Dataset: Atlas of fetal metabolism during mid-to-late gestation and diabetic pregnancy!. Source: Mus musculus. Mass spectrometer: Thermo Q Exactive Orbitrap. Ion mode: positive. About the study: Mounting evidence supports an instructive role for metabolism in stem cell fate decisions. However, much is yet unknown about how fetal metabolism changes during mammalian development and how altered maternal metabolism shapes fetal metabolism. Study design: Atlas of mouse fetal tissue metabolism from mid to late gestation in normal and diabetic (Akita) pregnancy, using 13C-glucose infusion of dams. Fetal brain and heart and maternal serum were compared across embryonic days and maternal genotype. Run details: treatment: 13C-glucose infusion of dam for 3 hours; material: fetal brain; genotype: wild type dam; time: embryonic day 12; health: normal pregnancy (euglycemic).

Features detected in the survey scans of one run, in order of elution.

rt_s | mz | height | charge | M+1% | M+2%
1097 | 664.3464 | 9.7e3 | - | - | -
1097 | 706.3368 | 9.2e3 | 2 | 81 | -
1097 | 686.3278 | 9.0e3 | - | - | -
1097 | 770.3098 | 8.9e3 | - | - | -
1097 | 644.3367 | 8.3e3 | - | - | -
1097 | 137.1320 | 8.0e3 | - | - | -
1097 | 748.3280 | 7.8e3 | - | - | -
1097 | 602.3459 | 7.0e3 | - | - | -
1097 | 300.2005 | 5.9e3 | - | - | -
1100 | 340.8802 | 2.3e5 | 1 | 4 | -
1100 | 402.8805 | 1.7e5 | 1 | 6 | -
1100 | 252.9271 | 1.7e5 | - | - | -
1100 | 632.8445 | 1.5e5 | 1 | 10 | -
1100 | 716.8263 | 1.4e5 | 1 | 11 | -
1100 | 548.8625 | 1.3e5 | 1 | 8 | -
1100 | 486.8625 | 1.2e5 | 1 | 8 | -
1100 | 380.8727 | 1.1e5 | - | - | -
1100 | 424.8623 | 1.1e5 | - | - | -
1100 | 446.8441 | 8.9e4 | - | - | -
1100 | 570.8443 | 8.6e4 | - | - | -
1100 | 610.8626 | 8.1e4 | - | - | -
1100 | 128.9686 | 7.2e4 | - | - | -
1100 | 694.8443 | 7.1e4 | - | - | -
1100 | 758.8173 | 6.1e4 | 1 | 15 | -
1100 | 705.8354 | 4.5e4 | 1 | 17 | -
1100 | 778.8264 | 4.4e4 | - | - | -
1100 | 128.9358 | 4.4e4 | - | - | -
1100 | 508.8444 | 4.2e4 | - | - | -
1100 | 592.8258 | 4.1e4 | - | - | -
1100 | 601.8443 | 3.8e4 | - | - | -
1100 | 212.0321 | 3.7e4 | - | - | -
1100 | 789.8174 | 3.2e4 | - | - | -
1100 | 614.8089 | 3.1e4 | - | - | -
1100 | 937.7723 | 3.1e4 | - | - | -
1100 | 486.8363 | 3.0e4 | - | - | -
1100 | 168.9686 | 2.9e4 | - | - | -
1100 | 358.8910 | 2.9e4 | - | - | -
1100 | 979.7633 | 2.8e4 | - | - | -
1100 | 128.9133 | 2.6e4 | - | - | -
1100 | 168.9380 | 2.5e4 | - | - | -
1100 | 760.7899 | 2.3e4 | - | - | -
1100 | 862.8086 | 2.3e4 | - | - | -
1100 | 168.9394 | 2.3e4 | - | - | -
1100 | 184.9605 | 2.0e4 | - | - | -
1100 | 104.0083 | 1.9e4 | - | - | -
1100 | 128.9464 | 1.9e4 | - | - | -
1100 | 166.9743 | 1.9e4 | - | - | -
1100 | 636.7904 | 1.7e4 | - | - | -
1100 | 948.7620 | 1.6e4 | - | - | -
1100 | 128.9595 | 1.6e4 | - | - | -
1100 | 675.3368 | 1.6e4 | 2 | 52 | -
1100 | 143.9842 | 1.5e4 | - | - | -
1100 | 875.7707 | 1.4e4 | - | - | -
1100 | 885.2929 | 1.4e4 | 2 | 101 | -
1100 | 165.0114 | 1.3e4 | - | - | -
1100 | 528.8531 | 1.3e4 | - | - | -
1100 | 128.9451 | 1.3e4 | - | - | -
1100 | 186.9558 | 1.2e4 | - | - | -
1100 | 234.9045 | 1.1e4 | - | - | -
1100 | 211.9509 | 1.1e4 | - | - | -
1100 | 234.9550 | 1.0e4 | - | - | -
1100 | 938.2741 | 9.7e3 | - | - | -
1100 | 658.7711 | 9.1e3 | - | - | -
1100 | 314.9010 | 9.0e3 | - | - | -
1100 | 790.3193 | 9.0e3 | - | - | -
1100 | 591.3553 | 8.3e3 | - | - | -
1100 | 79.6469 | 6.5e3 | - | - | -
1100 | 335.1237 | 5.8e3 | - | - | -
1100 | 335.1560 | 5.6e3 | - | - | -
1104 | 526.8807 | 2.2e5 | 1 | 6 | 4
1104 | 212.9348 | 2.1e5 | - | - | -
1104 | 464.8806 | 1.2e5 | - | - | -
1104 | 208.9376 | 7.6e4 | - | - | -
1104 | 442.8987 | 6.7e4 | - | - | -
1104 | 685.8261 | 4.9e4 | - | - | -
1104 | 105.0423 | 4.5e4 | - | - | -
1104 | 621.8535 | 4.1e4 | - | - | -
1104 | 147.9975 | 3.7e4 | - | - | -
1104 | 552.8082 | 3.7e4 | - | - | -
1104 | 261.1197 | 3.3e4 | - | - | -
1104 | 833.7797 | 1.2e4 | - | - | -
1104 | 116.0817 | 1.1e4 | - | - | -
1104 | 82.0266 | 6.7e3 | - | - | -
1108 | 128.9372 | 6.8e4 | - | - | -
1108 | 72.0812 | 3.7e4 | - | - | -
1108 | 128.9920 | 3.4e4 | - | - | -
1108 | 228.9500 | 2.1e4 | - | - | -
1108 | 128.9709 | 2.1e4 | - | - | -
1108 | 766.8042 | 1.6e4 | - | - | -
1108 | 651.8223 | 1.2e4 | - | - | -
1108 | 118.0053 | 6.2e3 | - | - | -
1108 | 183.1010 | 5.8e3 | - | - | -
1111 | 682.8223 | 2.4e4 | - | - | -
1111 | 724.8132 | 2.1e4 | - | - | -
1111 | 850.7858 | 1.8e4 | - | - | -
1111 | 128.9152 | 1.6e4 | - | - | -
1111 | 735.8028 | 1.5e4 | - | - | -
1111 | 976.7591 | 1.1e4 | - | - | -
1114 | 290.8826 | 1.0e5 | - | - | -
1114 | 396.8724 | 6.0e4 | - | - | -
1114 | 356.8539 | 5.3e4 | - | - | -
1114 | 542.8545 | 5.2e4 | - | - | -
1114 | 648.8179 | 4.1e4 | - | - | -
1114 | 732.7997 | 4.0e4 | - | - | -
1114 | 564.8365 | 3.4e4 | - | - | -
1114 | 418.8543 | 3.1e4 | - | - | -
1114 | 396.8463 | 3.1e4 | - | - | -
1114 | 502.8362 | 2.8e4 | - | - | -
1114 | 480.8545 | 2.6e4 | - | - | -
1114 | 586.8181 | 2.2e4 | - | - | -
1114 | 462.8180 | 2.1e4 | - | - | -
1114 | 440.8363 | 2.1e4 | - | - | -
1114 | 626.8365 | 2.0e4 | - | - | -
1114 | 84.9115 | 1.9e4 | - | - | -
1114 | 710.8180 | 1.8e4 | - | - | -
1114 | 458.8723 | 1.7e4 | - | - | -
1114 | 714.7658 | 1.2e4 | - | - | -
1114 | 144.9202 | 1.1e4 | - | - | -
1114 | 228.0056 | 1.1e4 | - | - | -
1114 | 86.9088 | 8.7e3 | - | - | -
1114 | 144.9737 | 7.5e3 | - | - | -
1118 | 312.8904 | 1.4e5 | - | - | -
1118 | 334.8721 | 1.0e5 | - | - | -
1118 | 228.9087 | 6.2e4 | - | - | -
1118 | 290.9086 | 6.1e4 | - | - | -
1118 | 186.9172 | 5.2e4 | - | - | -
1118 | 558.8283 | 4.3e4 | - | - | -
1118 | 374.8904 | 3.7e4 | - | - | -
1118 | 268.9009 | 2.9e4 | - | - | -
1118 | 224.9114 | 2.3e4 | - | - | -
1118 | 252.8886 | 1.8e4 | - | - | -
1118 | 112.9796 | 1.4e4 | - | - | -
1118 | 401.2456 | 6.7e3 | - | - | -
1121 | 266.8642 | 2.2e5 | - | - | -
1121 | 328.8642 | 1.0e5 | - | - | -
1121 | 306.8566 | 7.5e4 | - | - | -
1121 | 350.8460 | 7.3e4 | - | - | -
1121 | 412.8461 | 4.5e4 | - | - | -
1121 | 574.8021 | 4.1e4 | - | - | -
1121 | 144.9453 | 2.7e4 | - | - | -
1121 | 390.8643 | 2.5e4 | - | - | -
1121 | 144.9211 | 2.1e4 | - | - | -
1121 | 202.9168 | 1.4e4 | - | - | -
1121 | 474.8462 | 1.4e4 | - | - | -
1121 | 222.9162 | 1.2e4 | - | - | -
1121 | 149.0592 | 6.3e3 | - | - | -
1125 | 80.9541 | 6.4e4 | - | - | -
1125 | 366.8201 | 6.2e4 | - | - | -
1125 | 428.8201 | 4.9e4 | - | - | -
1125 | 612.7576 | 3.1e4 | - | - | -
1125 | 712.7131 | 2.9e4 | - | - | -
1125 | 156.9448 | 2.8e4 | - | - | -
1125 | 268.8623 | 2.7e4 | - | - | -
1125 | 272.0316 | 2.3e4 | - | - | -
1125 | 490.8204 | 2.1e4 | - | - | -
1125 | 388.8017 | 2.1e4 | - | - | -
1125 | 512.8023 | 1.6e4 | - | - | -
1125 | 144.9222 | 1.5e4 | - | - | -
1125 | 144.9091 | 1.5e4 | - | - | -
1125 | 284.8746 | 1.5e4 | - | - | -
1125 | 592.7738 | 1.5e4 | - | - | -
1125 | 246.8808 | 1.5e4 | - | - | -
1125 | 330.8620 | 1.4e4 | - | - | -
1125 | 324.8285 | 1.2e4 | - | - | -
1128 | 122.9452 | 1.9e5 | - | - | -
1128 | 306.8825 | 7.6e4 | - | - | -
1128 | 244.8825 | 7.3e4 | - | - | -
1128 | 322.8305 | 4.9e4 | - | - | -
1128 | 590.7763 | 4.7e4 | - | - | -
1128 | 160.8774 | 3.6e4 | - | - | -
1128 | 628.7319 | 3.5e4 | - | - | -
1128 | 728.6877 | 2.5e4 | - | - | -
1128 | 528.7763 | 2.1e4 | - | - | -
1128 | 690.7312 | 1.7e4 | - | - | -
1128 | 384.7918 | 1.7e4 | - | - | -
1128 | 404.7757 | 1.6e4 | - | - | -
1128 | 730.6865 | 1.4e4 | - | - | -
1128 | 466.7759 | 1.3e4 | - | - | -
1128 | 666.6868 | 1.0e4 | - | - | -
1128 | 912.6246 | 1.0e4 | - | - | -
1131 | 406.8384 | 4.0e4 | - | - | -
1131 | 544.7503 | 3.6e4 | - | - | -
1131 | 160.9077 | 3.6e4 | - | - | -
1131 | 346.8360 | 2.6e4 | - | - | -
1131 | 446.7920 | 2.4e4 | - | - | -
1131 | 828.6430 | 1.7e4 | - | - | -
1131 | 928.5990 | 1.7e4 | - | - | -
1131 | 482.7500 | 1.6e4 | - | - | -
1131 | 160.8917 | 1.4e4 | - | - | -
1131 | 508.7926 | 1.3e4 | - | - | -
1131 | 766.6419 | 1.1e4 | - | - | -
1131 | 790.6866 | 1.0e4 | - | - | -
1131 | 150.0261 | 6.8e3 | - | - | -
1135 | 360.8120 | 2.3e5 | - | - | -
1135 | 322.8564 | 2.1e5 | - | - | -
1135 | 344.8382 | 1.3e5 | - | - | -
1135 | 140.9169 | 1.2e5 | - | - | -
1135 | 300.8100 | 1.2e5 | - | - | -
1135 | 460.7679 | 1.1e5 | - | - | -
1135 | 243.9795 | 1.0e5 | - | - | -
1135 | 262.8545 | 9.5e4 | - | - | -
1135 | 444.7940 | 7.3e4 | - | - | -
1135 | 382.7939 | 7.1e4 | - | - | -
1135 | 398.7679 | 6.8e4 | - | - | -
1135 | 606.7501 | 6.8e4 | - | - | -
1135 | 362.8098 | 6.5e4 | - | - | -
1135 | 284.8363 | 6.0e4 | - | - | -
1135 | 354.7781 | 5.3e4 | - | - | -
1135 | 338.8043 | 5.2e4 | - | - | -
1135 | 644.7057 | 4.9e4 | - | - | -
1135 | 324.8542 | 4.6e4 | - | - | -
1135 | 176.8661 | 4.2e4 | - | - | -
1135 | 560.7236 | 4.1e4 | - | - | -
1135 | 94.9396 | 3.7e4 | - | - | -
1135 | 137.9797 | 3.7e4 | - | - | -
1135 | 506.7942 | 3.4e4 | - | - | -
1135 | 608.7482 | 2.9e4 | - | - | -
1135 | 222.9008 | 2.6e4 | - | - | -
1135 | 722.6785 | 2.6e4 | - | - | -
1135 | 421.1712 | 2.5e4 | - | - | -
1135 | 164.8969 | 2.5e4 | - | - | -
1135 | 706.7051 | 2.3e4 | - | - | -
1135 | 400.7659 | 2.1e4 | - | - | -
1135 | 94.9189 | 2.1e4 | - | - | -
1135 | 646.7043 | 2.0e4 | - | - | -
1135 | 94.9326 | 1.9e4 | - | - | -
1135 | 806.6617 | 1.9e4 | - | - | -
1135 | 176.8639 | 1.8e4 | - | - | -
1135 | 98.9259 | 1.7e4 | - | - | -
1135 | 245.9777 | 1.6e4 | - | - | -
1135 | 356.7762 | 1.6e4 | - | - | -
1135 | 124.9433 | 1.6e4 | - | - | -
1135 | 562.7219 | 1.5e4 | - | - | -
1135 | 582.7057 | 1.5e4 | - | - | -
1135 | 340.8026 | 1.4e4 | - | - | -
1135 | 220.8631 | 1.3e4 | - | - | -
1135 | 846.6160 | 1.3e4 | - | - | -
1135 | 351.0975 | 1.2e4 | - | - | -
1135 | 302.8082 | 1.2e4 | - | - | -
1135 | 546.7478 | 1.1e4 | - | - | -
1135 | 726.6813 | 1.1e4 | - | - | -
1135 | 695.6819 | 1.1e4 | - | - | -
1135 | 708.7032 | 1.1e4 | - | - | -
1135 | 930.5958 | 1.1e4 | - | - | -
1135 | 683.6919 | 1.1e4 | - | - | -
1135 | 143.9262 | 1.0e4 | - | - | -
1135 | 380.7821 | 9.9e3 | - | - | -
1135 | 342.8266 | 9.9e3 | - | - | -
1135 | 694.6817 | 9.8e3 | - | - | -
1135 | 208.1901 | 8.7e3 | - | - | -
1135 | 826.6355 | 8.1e3 | - | - | -
1135 | 159.9581 | 6.8e3 | - | - | -
1138 | 376.7859 | 1.9e5 | - | - | -
1138 | 314.7858 | 1.8e5 | - | - | -
1138 | 238.8745 | 1.7e5 | - | - | -
1138 | 288.0053 | 1.1e5 | 1 | 6 | 18
1138 | 438.7861 | 1.0e5 | - | - | -
1138 | 180.8707 | 9.8e4 | - | - | -
1138 | 622.7238 | 8.4e4 | - | - | -
1138 | 422.8122 | 8.4e4 | - | - | -
1138 | 234.8388 | 7.6e4 | - | - | -
1138 | 476.7420 | 7.4e4 | - | - | -
1138 | 79.9900 | 7.4e4 | - | - | -
1138 | 378.7839 | 7.2e4 | - | - | -
1138 | 277.0935 | 6.9e4 | 1 | 15 | 14
1138 | 522.7682 | 6.5e4 | - | - | -
1138 | 316.7838 | 6.2e4 | - | - | -
1138 | 538.7420 | 5.6e4 | - | - | -
1138 | 638.6973 | 5.4e4 | - | - | -
1138 | 232.0393 | 5.0e4 | - | - | -
1138 | 624.7221 | 4.1e4 | 1 | 25 | 29
1138 | 240.8726 | 3.7e4 | - | - | -
1138 | 440.7840 | 3.7e4 | - | - | -
1138 | 414.7421 | 3.5e4 | - | - | -
1138 | 462.7657 | 3.5e4 | - | - | -
1138 | 744.6610 | 3.2e4 | - | - | -
1138 | 478.7399 | 2.9e4 | - | - | -
1138 | 424.8100 | 2.6e4 | - | - | -
1138 | 94.9542 | 2.6e4 | - | - | -
1138 | 540.7400 | 2.4e4 | - | - | -
1138 | 524.7663 | 2.3e4 | - | - | -
1138 | 370.7522 | 2.3e4 | - | - | -
1138 | 844.6171 | 2.1e4 | - | - | -
1138 | 676.6528 | 1.9e4 | - | - | -
1138 | 160.9063 | 1.9e4 | - | - | -
1138 | 822.6352 | 1.9e4 | - | - | -
1138 | 576.6972 | 1.8e4 | - | - | -
1138 | 724.6781 | 1.7e4 | - | - | -
1138 | 160.9547 | 1.6e4 | - | - | -
1138 | 240.8853 | 1.5e4 | - | - | -
1138 | 280.8265 | 1.5e4 | - | - | -
1138 | 782.6165 | 1.5e4 | - | - | -
1138 | 682.6605 | 1.4e4 | - | - | -
1138 | 273.0722 | 1.4e4 | - | - | -
1138 | 250.0937 | 1.4e4 | - | - | -
1138 | 725.6823 | 1.3e4 | - | - | -
1138 | 416.7399 | 1.3e4 | - | - | -
1138 | 598.6786 | 1.3e4 | - | - | -
1138 | 498.7239 | 1.2e4 | - | - | -
1138 | 89.0687 | 1.2e4 | - | - | -
1138 | 198.8978 | 1.1e4 | - | - | -
1138 | 436.7231 | 1.1e4 | - | - | -
1138 | 633.7142 | 1.1e4 | - | - | -
1138 | 178.8646 | 1.0e4 | - | - | -
1138 | 808.6587 | 8.8e3 | - | - | -
1138 | 784.6156 | 6.7e3 | - | - | -
1142 | 660.6793 | 4.7e4 | 1 | 26 | 57
1142 | 176.8502 | 4.5e4 | - | - | -
1142 | 160.8798 | 3.3e4 | - | - | -
1142 | 760.6349 | 3.1e4 | - | - | -
1142 | 176.8831 | 3.1e4 | - | - | -
1142 | 94.9202 | 3.0e4 | - | - | -
1142 | 160.9243 | 2.7e4 | - | - | -
1142 | 640.6960 | 2.7e4 | 1 | 45 | 45
1142 | 176.9367 | 1.8e4 | - | - | -
1142 | 762.6339 | 1.7e4 | - | - | -
1142 | 746.6605 | 1.6e4 | - | - | -
1142 | 420.7501 | 1.5e4 | - | - | -
1142 | 944.5745 | 1.4e4 | - | - | -
1142 | 862.5896 | 1.1e4 | - | - | -
1142 | 653.6907 | 1.1e4 | - | - | -
1142 | 946.5708 | 1.1e4 | - | - | -
1142 | 684.6913 | 1.1e4 | - | - | -
1142 | 578.6953 | 1.0e4 | - | - | -
1142 | 634.7136 | 1.0e4 | - | - | -
1142 | 703.6691 | 1.0e4 | - | - | -
1142 | 882.5705 | 1.0e4 | - | - | -
1142 | 734.6686 | 1.0e4 | - | - | -
1142 | 652.6913 | 9.9e3 | - | - | -
1142 | 112.9311 | 9.8e3 | - | - | -
1142 | 960.5468 | 9.1e3 | - | - | -
1142 | 618.6880 | 8.9e3 | - | - | -
1142 | 800.5870 | 8.6e3 | - | - | -
1142 | 698.6340 | 8.3e3 | - | - | -
1142 | 795.6375 | 8.2e3 | - | - | -
1142 | 421.3196 | 8.1e3 | - | - | -
1142 | 784.6471 | 7.4e3 | - | - | -
1145 | 198.9220 | 6.8e4 | - | - | -
1145 | 172.9187 | 3.2e4 | - | - | -
1145 | 738.6522 | 2.1e4 | - | - | -
1145 | 153.9571 | 2.0e4 | - | - | -
1145 | 94.9264 | 2.0e4 | - | - | -
1145 | 860.5907 | 1.6e4 | - | - | -
1145 | 216.9084 | 1.4e4 | - | - | -
1145 | 798.5900 | 1.3e4 | - | - | -
1145 | 711.6557 | 1.2e4 | - | - | -
1145 | 692.6785 | 1.2e4 | - | - | -
1145 | 611.7011 | 1.2e4 | - | - | -
1145 | 702.6687 | 1.1e4 | - | - | -
1145 | 741.6566 | 1.1e4 | - | - | -
1145 | 691.6786 | 1.1e4 | - | - | -
1145 | 351.1297 | 1.0e4 | - | - | -
1145 | 824.6335 | 1.0e4 | - | - | -
1145 | 260.8976 | 9.5e3 | - | - | -
1145 | 200.9203 | 9.4e3 | - | - | -
1145 | 792.6331 | 8.3e3 | - | - | -
1145 | 561.7237 | 8.0e3 | - | - | -
1145 | 180.9852 | 7.6e3 | - | - | -
1145 | 147.1679 | 6.9e3 | - | - | -
1145 | 783.6469 | 6.4e3 | - | - | -
1148 | 157.9789 | 1.3e4 | - | - | -
1152 | 680.6513 | 5.1e3 | - | - | -
1156 | 88.0580 | 6.1e3 | - | - | -
1159 | 128.0702 | 7.2e3 | - | - | -
1159 | 181.1215 | 5.5e3 | - | - | -
1166 | 220.1766 | 5.3e3 | - | - | -
1166 | 201.1587 | 5.0e3 | - | - | -
1170 | 212.1754 | 2.7e4 | - | - | -
1170 | 198.0063 | 6.4e3 | - | - | -
1170 | 250.0605 | 5.9e3 | - | - | -
1170 | 94.0653 | 4.7e3 | - | - | -
1173 | 336.8089 | 1.9e4 | - | - | -
1173 | 776.6078 | 9.7e3 | - | - | -
1173 | 568.7092 | 7.5e3 | - | - | -
1173 | 112.0756 | 6.0e3 | - | - | -
1173 | 156.9801 | 5.5e3 | - | - | -
1173 | 113.0708 | 4.7e3 | - | - | -
1176 | 418.7540 | 1.2e4 | - | - | -
1176 | 387.9612 | 7.8e3 | - | - | -
1176 | 536.6661 | 7.1e3 | - | - | -
1176 | 456.7196 | 6.1e3 | - | - | -
1176 | 204.1589 | 5.5e3 | - | - | -
1176 | 200.1717 | 4.3e3 | - | - | -
1180 | 454.7223 | 1.2e4 | - | - | -
1180 | 216.1588 | 5.3e3 | - | - | -
1180 | 174.9168 | 4.5e3 | - | - | -
1183 | 212.1251 | 3.5e4 | - | - | -
1183 | 234.8643 | 2.8e4 | - | - | -
1183 | 254.8638 | 2.6e4 | - | - | -
1183 | 372.7763 | 1.4e4 | - | - | -
1183 | 332.7872 | 1.4e4 | - | - | -
1183 | 520.6917 | 8.6e3 | - | - | -
1183 | 148.0961 | 6.8e3 | - | - | -
1183 | 374.7738 | 6.7e3 | - | - | -
1183 | 228.8846 | 5.9e3 | - | - | -
1183 | 250.8062 | 5.5e3 | - | - | -
1183 | 256.8617 | 5.5e3 | - | - | -
1187 | 250.8422 | 2.6e4 | - | - | -
1187 | 290.8307 | 1.9e4 | - | - | -
1187 | 356.8020 | 1.7e4 | - | - | -
